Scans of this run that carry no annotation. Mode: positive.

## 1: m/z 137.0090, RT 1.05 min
97.993  100, 106.998  93, 116.004  45, 109.009  15, 107.993  10, 90.983  8, 117.038  8, 98.985  8, 109.068  8, 124.024  8, 125.012  8, 128.968  7, 108.994  7, 123.988  7

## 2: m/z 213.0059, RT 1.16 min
136.999  100, 106.998  24, 146.005  24, 176.007  22, 97.993  17, 116.001  10, 98.077  7, 117.003  7, 137.995  7, 137.108  6, 106.976  6, 147.000  6, 107.998  5, 135.051  5

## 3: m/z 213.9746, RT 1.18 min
137.000  100, 146.004  55, 106.998  39, 97.994  23, 137.996  17, 176.010  15, 99.988  9, 147.002  9, 107.996  9, 157.008  9, 135.083  8, 166.092  8, 149.105  8, 195.943  7

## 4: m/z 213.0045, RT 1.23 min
137.000  100, 146.004  42, 97.993  42, 116.003  25, 176.004  25, 106.996  23, 141.107  11, 177.002  9, 142.002  9, 177.060  9, 141.051  8, 134.011  8, 138.000  8, 161.092  8

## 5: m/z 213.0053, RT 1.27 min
137.000  100, 146.005  42, 97.993  23, 176.006  19, 147.004  8, 106.998  8, 137.997  8, 116.003  6

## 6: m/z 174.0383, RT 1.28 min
97.993  100, 137.000  81, 106.998  54, 146.004  23, 116.003  22, 137.997  8, 137.936  8, 157.962  8, 107.998  8, 117.002  8, 127.117  7, 98.990  7, 158.123  6, 89.977  6

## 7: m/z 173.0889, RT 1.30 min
97.993  100, 136.999  67, 106.998  46, 116.004  34, 146.005  32, 114.983  8, 111.018  6, 146.032  6, 125.007  5, 136.882  5, 107.081  5, 131.999  5, 105.960  5, 153.096  5

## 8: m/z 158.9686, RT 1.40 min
97.992  100, 106.998  52, 136.999  41, 116.002  28, 146.005  26, 98.992  13, 137.998  13, 116.974  7, 99.988  6, 97.963  5, 117.933  4, 138.997  4

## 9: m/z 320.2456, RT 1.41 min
162.972  100, 240.985  49, 180.980  19, 164.969  7, 267.075  7, 218.979  6, 65.956  6, 258.996  6, 188.998  5, 205.952  5, 163.974  5, 203.006  5, 175.109  4, 170.980  4

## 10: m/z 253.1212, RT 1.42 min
178.946  100, 134.957  11, 179.946  11, 237.213  11, 137.091  8, 165.052  7, 121.938  7, 146.116  7, 212.972  7, 142.953  7, 214.048  7, 132.958  7, 177.946  7, 246.027  7

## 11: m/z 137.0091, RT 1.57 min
97.993  100, 106.998  97, 116.003  43, 114.983  10, 125.008  7, 98.989  7, 110.002  7, 51.052  5, 105.978  5, 91.005  5, 116.907  5, 113.960  5, 89.977  5, 118.002  5

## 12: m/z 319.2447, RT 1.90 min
162.972  100, 240.986  83, 180.984  12, 164.968  9, 242.984  7, 163.973  6, 317.207  5, 255.085  5, 241.987  5, 258.995  5

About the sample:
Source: Cyanobacteria
Mass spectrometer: maXis
Preparation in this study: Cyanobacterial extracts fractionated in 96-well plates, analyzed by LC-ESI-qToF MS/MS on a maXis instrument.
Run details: method: LC-ESI-qToF MS/MS, maXis
Data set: Cyanobacteria
Repository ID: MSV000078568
